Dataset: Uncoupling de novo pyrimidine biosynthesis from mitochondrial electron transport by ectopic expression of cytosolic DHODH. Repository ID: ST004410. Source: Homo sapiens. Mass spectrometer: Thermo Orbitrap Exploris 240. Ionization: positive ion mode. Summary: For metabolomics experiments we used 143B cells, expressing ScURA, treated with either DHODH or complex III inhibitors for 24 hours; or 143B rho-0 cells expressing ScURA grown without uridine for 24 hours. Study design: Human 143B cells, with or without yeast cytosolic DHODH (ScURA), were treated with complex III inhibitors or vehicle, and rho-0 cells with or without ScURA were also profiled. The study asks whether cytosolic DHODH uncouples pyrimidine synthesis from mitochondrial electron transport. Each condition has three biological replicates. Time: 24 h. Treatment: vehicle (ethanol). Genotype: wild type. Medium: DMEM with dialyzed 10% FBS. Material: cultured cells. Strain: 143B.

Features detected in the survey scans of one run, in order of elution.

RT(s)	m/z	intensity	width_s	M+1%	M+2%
334	117.068	1.3e5	6	-	-
335	162.050	2.3e5	20	-	-
335	119.083	2.3e5	17	-	-
335	319.140	9.3e4	26	-	-
335	314.217	7.2e4	18	-	-
336	356.218	7.0e5	20	21	-
336	288.203	3.9e5	23	-	-
336	116.067	3.0e5	12	-	-
336	130.086	1.9e5	16	-	-
336	224.128	9.0e4	33	-	-
337	378.133	1.2e5	15	-	-
337	313.067	7.1e4	14	-	-
338	118.089	6.7e5	9	-	-
338	364.268	1.5e5	18	-	-
338	126.134	1.4e5	4	-	-
338	79.125	8.4e4	16	-	-
339	195.123	5.1e5	8	-	-
339	118.075	2.3e5	8	-	-
339	118.079	8.7e4	8	-	-
340	190.107	1.1e6	21	12	-
340	132.102	1.0e6	12	-	-
340	125.130	2.9e5	17	-	-
340	220.118	1.8e5	7	-	-
340	126.133	1.3e5	18	-	-
341	260.197	1.2e5	25	-	-
341	500.297	1.1e5	19	-	-
342	194.102	1.4e5	20	-	-
343	117.068	3.6e5	8	-	-
344	100.039	9.8e4	80	-	-
345	118.089	2.6e5	7	-	-
345	684.203	8.0e4	40	48	-
345	80.050	7.0e4	36	-	-
346	195.123	5.8e5	10	-	-
346	371.122	1.4e5	9	-	-
346	297.080	8.8e4	20	-	-
346	116.068	1.1e6	3	-	-
346	117.068	5.5e5	5	-	-
346	116.054	2.0e5	7	-	-
346	169.017	8.8e4	21	-	-
346	224.149	7.1e4	13	-	-
347	98.060	7.0e4	40	-	-
349	282.120	1.9e5	13	-	-
350	116.088	2.9e5	8	-	-
351	355.206	1.2e5	17	-	-
351	315.301	7.7e4	13	-	-
352	198.089	9.1e4	17	-	-
352	428.239	7.7e4	19	-	-
353	157.097	1.3e5	21	-	-
353	116.057	1.2e5	19	-	-
353	154.027	1.0e5	16	-	-
353	283.123	7.8e4	13	-	-
354	138.053	5.9e5	17	-	-
354	354.203	4.1e5	20	-	-
354	231.134	3.6e5	15	10	-
354	116.077	3.4e5	7	-	-
354	188.054	2.1e5	12	-	-
354	146.165	2.1e5	48	-	-
354	778.517	7.8e4	19	-	-
355	160.035	4.5e5	19	-	-
355	498.281	1.3e5	16	-	-
355	407.099	1.1e5	15	-	-
355	275.098	7.5e4	17	-	-
355	123.055	7.4e4	39	-	-
356	226.926	1.4e5	17	-	-
356	95.060	7.4e4	31	-	-
356	73.028	7.0e4	37	-	-
357	451.049	9.0e4	14	-	-
357	355.024	8.0e4	14	-	-
358	309.148	3.1e5	21	-	-
358	85.076	2.4e5	6	-	-
358	298.186	1.2e5	85	-	-
358	166.072	6.8e5	19	7	-
358	212.089	1.7e5	13	-	-
358	240.144	9.8e4	7	-	-
358	68.049	9.5e4	12	-	-
358	432.281	8.1e4	33	-	-
359	116.075	4.3e5	17	-	-
359	116.053	2.6e5	7	-	-
359	253.116	2.3e5	15	-	-
359	226.928	1.2e5	3	-	-
359	720.020	7.9e4	6	-	-
359	150.113	7.8e4	45	-	-
359	333.057	6.9e4	14	-	-
360	190.107	1.0e6	4	-	-
360	116.067	5.5e5	6	13	-
360	212.089	2.3e5	9	-	-
360	337.983	1.7e5	10	-	-
360	113.107	1.5e5	34	-	-
360	357.022	7.3e4	16	-	-
360	279.094	7.2e4	11	-	-
360	373.075	7.0e4	17	-	-
361	292.036	2.2e5	19	-	-
361	335.985	1.2e5	17	-	-
361	453.047	8.9e4	15	-	-
361	294.033	7.8e4	10	-	-
362	194.048	4.1e5	12	11	-
362	188.035	1.3e5	16	-	-
362	365.106	1.1e5	59	-	-
362	354.036	8.3e4	24	-	-
362	410.041	7.3e4	19	-	-
362	267.144	7.3e4	61	-	-
363	130.159	2.3e5	31	-	-
364	88.076	1.8e5	38	-	-
364	220.118	1.5e5	8	-	-
364	220.133	1.2e5	25	-	-
364	284.099	1.1e5	11	-	-
364	217.107	9.5e4	37	-	-
364	120.066	8.3e4	28	-	-
364	718.023	7.6e4	46	-	-
364	131.082	7.4e4	15	-	-
365	116.074	7.6e5	11	-	-
365	136.076	7.3e5	5	-	-
365	179.041	7.1e5	6	-	-
366	181.038	2.5e5	6	-	-
366	124.897	1.1e5	32	-	-
367	194.048	4.8e5	15	-	-
367	182.075	1.6e5	4	-	-
367	80.948	1.4e5	27	-	-
367	262.144	7.1e4	4	-	-
367	222.097	7.0e4	21	-	-
368	177.044	9.0e5	7	-	-
368	182.075	2.0e5	12	-	-
368	284.004	8.9e4	24	-	-
368	306.049	8.1e4	13	-	-
369	195.123	6.3e5	19	-	-
369	189.123	2.4e5	19	13	-
371	122.081	1.2e6	4	-	-
371	378.285	9.6e4	94	-	-
371	186.076	1.1e5	21	-	-
371	136.062	1.0e5	40	-	-
371	193.134	9.0e4	30	-	-
372	147.044	9.1e5	7	-	-
372	182.076	4.4e5	10	-	-
372	212.090	3.0e5	17	-	-
372	212.089	2.9e5	28	-	-
372	308.091	1.4e5	25	-	-
372	178.107	1.3e5	59	-	-
372	148.097	9.2e4	64	-	-
372	172.153	8.8e4	62	-	-
372	165.050	7.0e4	8	-	-
373	214.099	3.0e5	31	-	-
373	204.087	2.8e5	21	-	-
373	165.050	7.6e4	18	-	-
374	166.053	8.2e5	21	-	-
374	226.045	7.6e5	22	-	-
374	213.095	2.8e5	33	-	-
374	126.895	1.2e5	18	-	-
374	220.935	1.0e5	27	-	-
374	118.123	7.4e4	16	-	-
374	121.065	7.0e4	18	-	-
375	183.078	2.5e5	13	-	-
375	163.116	7.3e4	17	-	-
376	184.085	3.8e5	21	-	-
376	223.108	1.2e5	22	-	-
376	363.155	9.2e4	13	-	-
376	124.047	8.9e4	22	-	-
376	172.097	8.6e4	33	-	-
377	190.107	1.1e6	8	-	-
377	119.049	5.6e5	16	-	-
377	182.077	4.4e5	6	-	-
377	203.053	1.8e5	14	-	-
377	215.094	1.5e5	32	-	-
378	147.044	1.1e6	8	12	-
378	180.087	3.4e5	15	-	-
378	204.063	3.3e5	21	-	-
378	148.043	3.0e5	15	-	-
378	429.101	1.4e5	20	-	-
378	91.054	1.3e5	16	-	-
378	220.118	1.2e5	11	-	-
378	145.050	8.8e4	17	-	-
378	107.049	7.4e4	23	-	-
379	79.008	2.4e5	10	-	-
379	380.301	9.4e4	46	-	-
379	167.059	8.4e4	21	-	-
379	168.069	7.3e4	43	-	-
379	242.019	7.0e4	19	-	-
380	575.130	2.6e5	13	35	-
380	275.135	2.2e5	24	-	-
380	127.039	1.5e5	6	-	-
380	244.129	1.0e5	31	-	-
380	333.169	9.9e4	10	-	-
380	206.081	9.0e4	22	-	-
381	162.113	6.2e5	17	-	-
381	247.058	4.2e5	27	-	-
381	212.102	3.4e5	27	-	-
381	79.230	3.3e5	11	-	-
381	248.124	1.3e5	25	-	-
381	165.059	1.2e5	13	-	-
381	115.123	1.1e5	18	-	-
381	227.049	1.0e5	20	-	-
381	85.029	9.5e4	13	-	-
381	198.097	9.2e4	13	-	-
382	123.044	1.2e6	22	-	-
382	166.058	1.1e6	16	6	-
382	190.107	9.5e5	16	-	-
383	183.078	2.4e5	10	-	-
383	198.953	1.7e5	34	-	-
383	247.129	9.4e4	32	-	-
384	151.097	4.5e5	223	7	-
384	182.087	4.1e5	9	-	-
